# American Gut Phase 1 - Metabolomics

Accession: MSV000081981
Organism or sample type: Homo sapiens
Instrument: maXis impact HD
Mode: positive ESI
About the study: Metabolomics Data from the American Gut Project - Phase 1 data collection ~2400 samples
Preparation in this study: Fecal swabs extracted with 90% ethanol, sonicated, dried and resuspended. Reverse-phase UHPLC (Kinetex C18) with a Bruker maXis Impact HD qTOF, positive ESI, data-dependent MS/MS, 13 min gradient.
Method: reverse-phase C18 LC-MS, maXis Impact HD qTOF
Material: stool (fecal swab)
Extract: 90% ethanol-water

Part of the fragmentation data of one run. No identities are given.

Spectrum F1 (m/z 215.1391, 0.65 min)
pk 116.0715 100 | pk 215.1353 52 | pk 128.9493 8 | pk 119.0075 7 | pk 124.0700 7 | pk 126.0925 7 | pk 137.1002 7 | pk 154.1201 6 | pk 198.0779 6 | pk 118.0856 6 | pk 96.0433 5 | pk 195.9080 5 | pk 200.0091 5 | pk 169.9438 5 | pk 179.9493 5 | pk 117.0607 4 | pk 122.0605 4

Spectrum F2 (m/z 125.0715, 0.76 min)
pk 125.0710 100 | pk 84.9594 32 | pk 96.0644 9

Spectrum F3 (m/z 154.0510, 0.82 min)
pk 154.0502 100 | pk 133.9607 10 | pk 129.0232 10 | pk 126.0523 8 | pk 100.9446 8 | pk 136.0307 8

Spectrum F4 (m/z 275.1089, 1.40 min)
pk 271.9836 100 | pk 268.1681 70 | pk 211.1606 56 | pk 259.1141 56 | pk 189.1211 50 | pk 249.0736 48 | pk 157.0970 45 | pk 99.0891 44 | pk 267.0347 44 | pk 170.1911 42 | pk 160.9856 39 | pk 222.0210 39 | pk 263.1472 39 | pk 187.0506 36 | pk 189.9916 36 | pk 245.9576 36 | pk 114.0638 33 | pk 174.0011 31 | pk 222.0688 31 | pk 173.0971 30 | pk 120.0798 28 | pk 214.1253 28 | pk 258.1157 28 | pk 252.9780 27

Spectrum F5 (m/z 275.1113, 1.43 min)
pk 275.1090 100 | pk 166.9435 16 | pk 265.9305 11 | pk 238.1225 10 | pk 255.0580 10 | pk 273.0536 10 | pk 177.0173 10 | pk 203.9768 10 | pk 215.8725 10 | pk 193.0710 9 | pk 202.0636 9 | pk 130.1233 9 | pk 147.1126 9 | pk 257.1452 9 | pk 266.0330 9 | pk 209.0374 8 | pk 234.9463 7 | pk 124.0753 7 | pk 84.0444 7 | pk 231.0823 7 | pk 229.8001 5

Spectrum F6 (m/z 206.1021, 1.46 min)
pk 188.0706 100 | pk 146.0593 61 | pk 144.0813 24 | pk 189.0745 12 | pk 170.0595 10 | pk 118.0638 10 | pk 143.0734 9 | pk 132.0786 8 | pk 142.0675 7 | pk 160.0838 4

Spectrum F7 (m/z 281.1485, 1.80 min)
pk 281.1512 100 | pk 247.1117 16 | pk 205.0958 12 | pk 226.1490 11 | pk 162.0390 10 | pk 245.0188 10 | pk 183.0962 10 | pk 246.0774 10 | pk 266.1212 9 | pk 274.9522 9 | pk 163.1120 9 | pk 124.0554 9 | pk 125.0710 9 | pk 214.9999 9 | pk 221.1079 8 | pk 249.1627 8 | pk 79.0526 8 | pk 234.9209 8 | pk 208.1004 7 | pk 140.0844 7 | pk 219.0708 7 | pk 120.0804 7 | pk 138.0584 7 | pk 151.9772 7 | pk 156.1358 7 | pk 183.0746 7 | pk 136.0621 6 | pk 202.9956 6

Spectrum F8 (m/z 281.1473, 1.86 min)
pk 281.1504 100 | pk 181.0972 18 | pk 135.0949 14 | pk 228.0600 6 | pk 221.0528 5 | pk 209.1303 5 | pk 116.0724 5 | pk 209.0405 5 | pk 234.1427 4 | pk 179.0825 4 | pk 177.0544 4 | pk 229.9884 4 | pk 215.9908 4 | pk 97.0624 4 | pk 194.1059 4 | pk 236.0134 4 | pk 222.1159 3 | pk 223.1158 3 | pk 246.1331 3 | pk 89.0528 3 | pk 206.9993 3 | pk 266.2569 3 | pk 152.0775 3 | pk 240.9399 3 | pk 160.0755 3 | pk 207.1138 3 | pk 244.1707 3 | pk 258.0408 2

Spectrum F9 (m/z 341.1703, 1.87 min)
pk 341.1712 100 | pk 279.1314 64 | pk 179.0820 20 | pk 261.1211 16 | pk 213.0775 13 | pk 238.1256 13 | pk 280.1385 13 | pk 339.2630 13 | pk 339.1911 12 | pk 101.0693 11 | pk 129.0996 10 | pk 186.0075 10 | pk 300.9607 10 | pk 212.0644 9 | pk 316.9938 9 | pk 320.9859 9 | pk 147.0721 9 | pk 270.0212 9 | pk 186.0520 8 | pk 304.8914 8 | pk 194.0923 8 | pk 223.1600 8 | pk 237.0979 8 | pk 197.0605 8 | pk 137.0805 7 | pk 172.0460 7 | pk 223.0697 7 | pk 125.0353 7

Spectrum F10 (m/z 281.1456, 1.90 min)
pk 181.0950 100 | pk 257.2468 80 | pk 167.0875 74 | pk 179.1976 72 | pk 192.0278 72 | pk 165.0741 66 | pk 279.1707 64 | pk 155.9755 60 | pk 217.0100 58 | pk 149.1272 54 | pk 235.0542 52 | pk 251.0359 50 | pk 242.0409 46 | pk 255.1430 46 | pk 125.0217 44 | pk 221.0823 42 | pk 193.0697 38 | pk 205.0643 36 | pk 235.1522 36

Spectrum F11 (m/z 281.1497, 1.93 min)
pk 281.1518 100 | pk 181.0975 20 | pk 210.1037 7 | pk 126.0670 5 | pk 111.8522 5 | pk 135.0895 5 | pk 227.0193 4 | pk 206.1727 4 | pk 120.0646 4 | pk 176.0913 4 | pk 139.0512 4 | pk 182.0828 4 | pk 234.0703 4 | pk 273.1029 4 | pk 221.1119 4 | pk 236.1022 4 | pk 179.1028 3 | pk 236.9948 3 | pk 238.9285 3 | pk 239.0131 3 | pk 129.1014 3 | pk 197.0909 3 | pk 254.0195 3 | pk 167.0754 3 | pk 199.1152 3 | pk 246.8803 2

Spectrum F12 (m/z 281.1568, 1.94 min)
pk 181.0970 100 | pk 279.1620 47 | pk 182.0981 26 | pk 263.1763 19 | pk 163.0284 18 | pk 209.0929 17 | pk 246.1858 17 | pk 153.0667 16 | pk 257.1193 16 | pk 218.0650 15 | pk 120.0410 14 | pk 208.0513 14 | pk 212.9481 13 | pk 89.0570 13 | pk 189.0877 13 | pk 210.0981 13 | pk 108.1448 12 | pk 132.0866 12 | pk 136.0711 12 | pk 135.0970 11 | pk 137.1125 11 | pk 217.9438 10 | pk 240.1299 10 | pk 242.0533 10 | pk 255.0906 9

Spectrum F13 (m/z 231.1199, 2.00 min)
pk 231.1189 100 | pk 211.0356 9 | pk 191.0382 8 | pk 224.1178 8 | pk 127.1105 8 | pk 130.1058 8 | pk 84.0796 7 | pk 86.0965 7 | pk 135.1091 7 | pk 100.0725 7 | pk 128.9486 6 | pk 208.9588 6 | pk 114.0664 6 | pk 208.9391 6 | pk 203.9507 5 | pk 209.0975 5

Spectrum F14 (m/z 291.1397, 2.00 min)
pk 259.1206 100 | pk 247.1404 33 | pk 280.9153 29 | pk 111.0357 29 | pk 246.1155 28 | pk 276.0639 28 | pk 193.0735 26 | pk 271.0773 26 | pk 260.1465 24 | pk 202.0949 24 | pk 262.0555 24 | pk 271.0358 23 | pk 235.9178 21 | pk 246.0749 21 | pk 274.1236 21 | pk 153.0961 20 | pk 221.9669 18 | pk 289.1265 18

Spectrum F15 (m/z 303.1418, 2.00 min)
pk 303.1420 100 | pk 230.1604 11 | pk 132.0639 9 | pk 105.0735 8 | pk 284.0674 8 | pk 232.0478 7 | pk 237.1171 7 | pk 287.1020 7 | pk 155.1187 7 | pk 196.0055 7 | pk 161.0567 6 | pk 257.9605 6 | pk 132.1005 6 | pk 84.0395 6 | pk 255.1160 6 | pk 281.0475 6 | pk 187.1072 5 | pk 158.1167 5 | pk 212.0653 5 | pk 226.1168 5 | pk 260.1285 5 | pk 223.1227 5 | pk 121.0622 5 | pk 185.0094 5 | pk 217.0965 5 | pk 223.0059 5 | pk 301.1182 5 | pk 154.0736 4

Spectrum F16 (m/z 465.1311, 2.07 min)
pk 244.0547 100 | pk 245.0581 16 | pk 216.1338 13 | pk 463.2096 12 | pk 144.0818 11 | pk 167.0543 11 | pk 385.3977 11 | pk 226.0672 11 | pk 240.0991 10 | pk 381.0320 10 | pk 103.0506 10 | pk 418.1776 10 | pk 239.1455 10 | pk 307.9082 10 | pk 186.0797 9 | pk 169.1105 9 | pk 355.1065 9 | pk 244.0978 9 | pk 159.0893 8 | pk 417.7527 8 | pk 110.0436 8 | pk 246.9785 8 | pk 365.0913 8 | pk 441.0029 8 | pk 229.1586 8 | pk 357.1462 8 | pk 445.1281 8 | pk 225.1460 8

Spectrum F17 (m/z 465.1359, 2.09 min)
pk 465.1328 100 | pk 244.0543 41 | pk 283.1777 21 | pk 239.1319 12 | pk 462.6565 10 | pk 120.0802 9 | pk 160.0925 8 | pk 195.0628 8 | pk 265.0831 8 | pk 182.0831 8 | pk 462.1648 8 | pk 283.0835 7 | pk 426.2321 7 | pk 359.1372 7 | pk 243.1284 7 | pk 354.7752 7 | pk 235.1778 6 | pk 284.1829 6 | pk 190.0514 6 | pk 349.1662 6 | pk 462.2632 6 | pk 357.2019 6 | pk 189.0851 6 | pk 324.3809 6 | pk 400.1507 6 | pk 155.0304 5 | pk 205.1168 5 | pk 263.0569 5

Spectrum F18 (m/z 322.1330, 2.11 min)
pk 320.1413 100 | pk 303.1347 11 | pk 169.0879 8 | pk 186.0906 8 | pk 251.0792 8 | pk 251.0991 7 | pk 319.1365 7 | pk 196.1444 7 | pk 240.0972 6 | pk 207.0596 6 | pk 262.1441 6 | pk 158.0979 6 | pk 200.1094 6 | pk 207.0410 6 | pk 131.0836 5 | pk 133.1020 5 | pk 255.1021 5 | pk 278.9978 5 | pk 295.1036 5 | pk 241.0216 5 | pk 248.0508 5 | pk 259.0517 5 | pk 121.0654 5 | pk 171.1195 5 | pk 217.1033 5 | pk 218.1371 5 | pk 234.9816 5 | pk 239.0785 5

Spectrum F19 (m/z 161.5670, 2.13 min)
pk 126.0446 100 | pk 139.0512 90 | pk 148.0574 85 | pk 119.0032 15 | pk 145.0184 15 | pk 149.0592 14 | pk 117.0402 14 | pk 100.0292 14 | pk 123.0380 14 | pk 125.0375 13 | pk 113.0316 13 | pk 140.1060 12 | pk 157.0283 12 | pk 89.0580 11 | pk 115.0295 11 | pk 122.0411 11 | pk 135.0211 10 | pk 135.0457 10 | pk 124.0402 9 | pk 139.9791 9 | pk 125.0601 8 | pk 116.9632 7 | pk 124.9915 7 | pk 126.9620 6

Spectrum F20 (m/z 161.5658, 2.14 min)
pk 139.0517 100 | pk 126.0448 31 | pk 119.0016 17 | pk 82.0187 14 | pk 100.0268 12 | pk 141.0486 12 | pk 91.0212 10 | pk 124.9896 10 | pk 132.9630 9 | pk 135.0492 7 | pk 130.0608 7 | pk 99.0823 6 | pk 100.9930 6 | pk 134.0975 6

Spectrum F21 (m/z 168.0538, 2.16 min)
pk 168.0549 100 | pk 148.0579 16 | pk 126.0415 11 | pk 139.0508 8 | pk 135.0531 7 | pk 144.0858 5 | pk 155.0468 5 | pk 160.0655 5 | pk 122.0419 4 | pk 146.0391 4 | pk 149.0556 4 | pk 142.9984 4 | pk 156.0408 4 | pk 85.9673 3 | pk 117.0363 3 | pk 137.0033 3 | pk 151.0935 3 | pk 163.0285 3 | pk 125.0887 2 | pk 147.0377 2 | pk 145.0152 2

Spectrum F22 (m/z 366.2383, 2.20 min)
pk 347.1666 100 | pk 366.2398 84 | pk 348.1668 25 | pk 267.1346 16 | pk 167.0818 13 | pk 100.0743 13 | pk 319.1013 9 | pk 227.1805 8 | pk 362.1713 8 | pk 171.1434 7 | pk 258.1090 7 | pk 153.8760 6 | pk 177.0328 6 | pk 267.8940 6 | pk 322.1336 6 | pk 194.2067 6 | pk 237.0802 6 | pk 350.6944 6 | pk 138.1326 5 | pk 151.1217 5 | pk 87.0461 5 | pk 181.0936 5 | pk 184.1277 5 | pk 246.9814 5 | pk 265.0638 5 | pk 287.1231 5 | pk 311.1088 5 | pk 137.0552 5

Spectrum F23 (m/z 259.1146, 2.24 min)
pk 259.1154 100 | pk 184.1396 11 | pk 212.0789 9 | pk 177.0602 8 | pk 239.9976 8 | pk 146.0967 7 | pk 170.9689 7 | pk 86.0961 7 | pk 88.0396 6 | pk 185.0876 6 | pk 240.1378 6 | pk 159.0441 6 | pk 232.1196 6 | pk 138.0909 6 | pk 150.9813 5 | pk 243.9197 5 | pk 110.0663 5

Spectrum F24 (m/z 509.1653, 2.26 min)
pk 509.1652 100 | pk 410.1537 9 | pk 506.2789 8 | pk 507.1472 7 | pk 327.2032 6 | pk 219.9947 5 | pk 221.1462 5 | pk 304.0639 5 | pk 403.1852 5 | pk 446.4349 5 | pk 489.1259 5 | pk 335.2029 5 | pk 506.2142 5 | pk 262.1235 4 | pk 312.9700 4 | pk 134.0605 4 | pk 143.0707 4 | pk 275.1119 4 | pk 283.1167 4 | pk 507.2800 4 | pk 144.0459 4 | pk 327.1429 4 | pk 364.1240 4 | pk 399.6523 4 | pk 443.0737 4 | pk 479.0980 4 | pk 288.1321 4 | pk 366.1251 4

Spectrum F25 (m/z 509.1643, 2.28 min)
pk 509.1642 100 | pk 429.1689 14 | pk 495.2203 13 | pk 239.0836 13 | pk 204.0880 11 | pk 423.2452 11 | pk 506.1533 11 | pk 152.0378 10 | pk 126.0530 10 | pk 211.1124 9 | pk 415.3912 9 | pk 182.0843 8 | pk 373.4060 8 | pk 204.1229 7 | pk 369.2311 7 | pk 507.2521 7 | pk 165.1078 7 | pk 437.4358 7 | pk 245.1123 6 | pk 344.0863 6 | pk 380.1191 6 | pk 328.8246 6 | pk 160.9950 6 | pk 339.0749 6 | pk 345.1617 6 | pk 173.1276 6 | pk 191.9938 6 | pk 209.1072 6

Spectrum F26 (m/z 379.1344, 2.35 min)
pk 377.1423 100 | pk 379.1349 39 | pk 319.1370 13 | pk 321.1239 4 | pk 275.1233 4

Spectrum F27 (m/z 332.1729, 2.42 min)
pk 144.0442 100 | pk 332.1722 60 | pk 330.1430 44 | pk 82.0636 25 | pk 259.1092 17 | pk 161.0605 16 | pk 286.1448 12 | pk 116.0675 12 | pk 185.1313 12 | pk 298.1262 11 | pk 198.0692 11 | pk 108.0864 10 | pk 260.0506 10 | pk 173.1362 9 | pk 274.1660 9 | pk 195.1137 9 | pk 258.1211 9 | pk 206.1676 9 | pk 97.0640 8 | pk 133.0934 8 | pk 254.1459 8 | pk 287.1425 8 | pk 310.0424 8 | pk 324.6693 8 | pk 107.0391 8 | pk 241.1530 8 | pk 172.1043 8 | pk 184.0849 8

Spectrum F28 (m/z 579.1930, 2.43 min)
pk 293.0132 100 | pk 271.0353 22 | pk 295.0134 20 | pk 287.1395 16 | pk 576.6062 14 | pk 576.2789 13 | pk 577.2905 13 | pk 144.0626 13 | pk 317.1226 11 | pk 577.3388 11 | pk 79.0495 10 | pk 496.2191 10 | pk 321.1064 10 | pk 334.1678 10 | pk 437.1853 10 | pk 540.4312 10 | pk 250.0245 9 | pk 364.0691 9 | pk 133.1026 9 | pk 172.0805 9 | pk 309.1692 9 | pk 530.2545 9 | pk 211.0797 9 | pk 268.1114 9 | pk 500.1467 9 | pk 543.1698 9 | pk 171.0316 9 | pk 435.1919 9

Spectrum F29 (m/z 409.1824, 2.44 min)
pk 407.1896 100 | pk 409.1854 87

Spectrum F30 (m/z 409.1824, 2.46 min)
pk 409.1835 100 | pk 407.1893 88 | pk 349.1875 5

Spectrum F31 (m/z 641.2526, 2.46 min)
pk 371.2278 100 | pk 133.0855 22 | pk 372.2310 16 | pk 89.0593 14 | pk 271.0317 12 | pk 156.0112 9 | pk 177.1123 9

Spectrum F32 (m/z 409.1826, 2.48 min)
pk 407.1892 100 | pk 409.1871 20 | pk 349.1844 15

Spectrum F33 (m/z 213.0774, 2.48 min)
pk 213.0755 100 | pk 183.0760 78 | pk 161.0642 49 | pk 160.0470 28 | pk 191.0615 24 | pk 163.0634 20 | pk 204.0736 19 | pk 139.0512 19 | pk 146.0421 15 | pk 134.9759 13 | pk 179.0053 12 | pk 147.0390 12 | pk 181.0336 12 | pk 190.0710 12 | pk 132.9562 11 | pk 89.0602 11 | pk 86.8671 11 | pk 115.0109 10 | pk 182.0546 10 | pk 148.0353 9 | pk 207.0564 8 | pk 126.0429 8 | pk 135.0479 8 | pk 168.9343 7 | pk 139.0329 7 | pk 187.0017 7 | pk 160.9929 6 | pk 178.9850 6

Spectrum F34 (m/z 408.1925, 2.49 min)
pk 408.1929 100 | pk 349.1835 68 | pk 350.1869 13 | pk 351.1917 4

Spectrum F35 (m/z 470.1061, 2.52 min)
pk 162.0374 100 | pk 324.0886 33 | pk 449.2042 14 | pk 468.2477 13 | pk 164.0323 12 | pk 467.2455 12 | pk 127.0862 10 | pk 163.0390 10 | pk 371.2200 9 | pk 145.0502 8 | pk 450.1985 8 | pk 185.0137 8 | pk 468.1484 8 | pk 450.0382 8 | pk 404.2210 7 | pk 130.0516 7 | pk 183.1445 7 | pk 276.9867 7 | pk 413.1021 7 | pk 318.0467 7 | pk 237.1306 7 | pk 459.6671 7 | pk 147.1165 7 | pk 217.0170 7 | pk 296.0886 7 | pk 306.1555 7 | pk 342.2110 7 | pk 147.0259 6

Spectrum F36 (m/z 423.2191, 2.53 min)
pk 421.1670 100 | pk 423.2218 77 | pk 363.1607 20 | pk 391.1945 8 | pk 421.1160 6 | pk 233.0618 5 | pk 405.1329 4 | pk 360.1547 4

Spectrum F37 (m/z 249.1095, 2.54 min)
pk 249.1108 100 | pk 184.9919 13 | pk 84.0800 9 | pk 201.1352 9 | pk 223.0233 9 | pk 190.1082 8 | pk 202.1086 8 | pk 213.1459 7 | pk 234.0127 7 | pk 145.0296 7 | pk 226.1488 7 | pk 227.0100 7 | pk 152.0414 6 | pk 153.0196 6 | pk 160.0965 5 | pk 193.0963 5

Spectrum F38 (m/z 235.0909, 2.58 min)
pk 235.0895 100 | pk 147.0383 41 | pk 160.0451 35 | pk 205.0165 34 | pk 182.0561 23 | pk 204.0696 12 | pk 148.0353 11 | pk 138.0318 10 | pk 213.0749 9 | pk 139.0319 9 | pk 207.0152 8 | pk 175.9758 7 | pk 116.9635 7 | pk 206.0213 7 | pk 142.9793 6 | pk 183.0662 6 | pk 167.0507 6 | pk 191.0552 6 | pk 126.0434 5 | pk 100.9636 5 | pk 178.9977 5 | pk 114.0548 4 | pk 146.0368 4 | pk 198.0957 4 | pk 161.0467 4 | pk 114.9497 4 | pk 121.1051 4 | pk 179.1229 4

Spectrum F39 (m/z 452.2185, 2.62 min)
pk 452.2194 100 | pk 393.2108 51 | pk 394.2138 9 | pk 395.2090 2

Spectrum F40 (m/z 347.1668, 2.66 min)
pk 347.1671 100 | pk 215.1374 18 | pk 143.1162 16 | pk 256.1147 9 | pk 221.0939 9 | pk 166.0890 8 | pk 273.1602 8 | pk 212.0831 8 | pk 226.0215 8 | pk 99.9866 7 | pk 130.0640 7 | pk 245.1451 7 | pk 285.1114 7 | pk 309.1265 7 | pk 198.0577 7 | pk 233.1282 7 | pk 81.0282 6 | pk 336.6887 6 | pk 200.0662 6 | pk 223.0117 6 | pk 331.1716 6 | pk 177.1139 6 | pk 216.0372 6 | pk 245.0988 6 | pk 321.0612 6 | pk 176.0754 6 | pk 241.1128 6 | pk 230.1494 6

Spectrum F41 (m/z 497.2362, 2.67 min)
pk 497.2363 100 | pk 495.2422 63

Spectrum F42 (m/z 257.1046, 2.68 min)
pk 257.1035 100 | pk 205.0146 32 | pk 138.0309 21 | pk 147.0386 20 | pk 204.0711 16 | pk 249.0428 10 | pk 160.0458 10 | pk 182.0568 10 | pk 132.9585 9 | pk 250.0450 9 | pk 178.9985 7 | pk 234.2129 6 | pk 235.0872 5 | pk 247.0300 5 | pk 181.0781 5 | pk 183.0574 4 | pk 151.0218 4 | pk 114.9669 4 | pk 226.0513 4 | pk 213.0374 4 | pk 179.9968 4 | pk 137.0384 4 | pk 209.1018 4 | pk 103.0736 3 | pk 138.1697 3 | pk 190.0213 3 | pk 234.0882 3 | pk 125.0260 3

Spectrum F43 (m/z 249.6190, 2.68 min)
pk 227.1038 100 | pk 161.0653 41 | pk 205.0913 35 | pk 163.0278 33 | pk 233.0680 30 | pk 189.0433 29 | pk 183.0753 28 | pk 207.0546 27 | pk 174.0684 15 | pk 181.0376 14 | pk 126.0434 11 | pk 145.0174 10 | pk 225.0631 10 | pk 196.0861 9 | pk 139.0518 8 | pk 89.0623 6 | pk 208.0578 6 | pk 140.0422 5 | pk 152.0597 5 | pk 234.0669 5 | pk 190.0457 5

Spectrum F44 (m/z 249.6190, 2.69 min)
pk 227.1048 100 | pk 207.0555 51 | pk 205.0893 40 | pk 163.0285 38 | pk 233.0682 32 | pk 145.0180 25 | pk 161.0639 21 | pk 189.0424 21 | pk 139.0500 17 | pk 183.0783 16 | pk 225.0651 13 | pk 181.0343 11 | pk 196.0864 7 | pk 228.1088 7

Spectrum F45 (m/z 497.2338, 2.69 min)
pk 495.2418 100 | pk 497.2362 87 | pk 437.2346 7

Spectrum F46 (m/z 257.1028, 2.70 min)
pk 257.1041 100 | pk 147.0370 59 | pk 235.0908 28 | pk 205.0138 21 | pk 160.0428 21 | pk 161.0655 19 | pk 249.0367 19 | pk 182.0568 16 | pk 178.9995 15 | pk 160.9908 10 | pk 226.0903 10 | pk 212.0800 9 | pk 174.0724 8 | pk 146.0358 8 | pk 204.0718 8 | pk 183.0831 8 | pk 223.0199 8 | pk 145.0746 8 | pk 163.0219 8 | pk 203.0823 7 | pk 231.0300 7 | pk 207.0515 7 | pk 134.9745 6 | pk 236.0326 6 | pk 81.0738 5 | pk 205.0790 5 | pk 236.0947 5 | pk 129.0405 5

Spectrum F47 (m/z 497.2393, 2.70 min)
pk 495.2411 100 | pk 497.2372 24 | pk 437.2352 11

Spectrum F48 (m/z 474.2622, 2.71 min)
pk 459.2802 100 | pk 133.0856 41 | pk 89.0592 36 | pk 177.1115 18 | pk 460.2834 13 | pk 221.1387 6 | pk 103.0385 5

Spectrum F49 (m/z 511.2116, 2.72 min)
pk 509.2200 100 | pk 511.2126 72 | pk 451.2127 13 | pk 333.1192 5 | pk 416.1618 4 | pk 452.2240 4

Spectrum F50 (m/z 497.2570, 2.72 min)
pk 495.2412 100 | pk 437.2356 11

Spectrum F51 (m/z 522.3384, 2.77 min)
pk 503.3066 100 | pk 520.3330 84 | pk 133.0855 52 | pk 89.0593 47 | pk 177.1122 23 | pk 504.3097 23 | pk 221.1378 8 | pk 505.3112 5 | pk 522.3389 5 | pk 271.1311 4
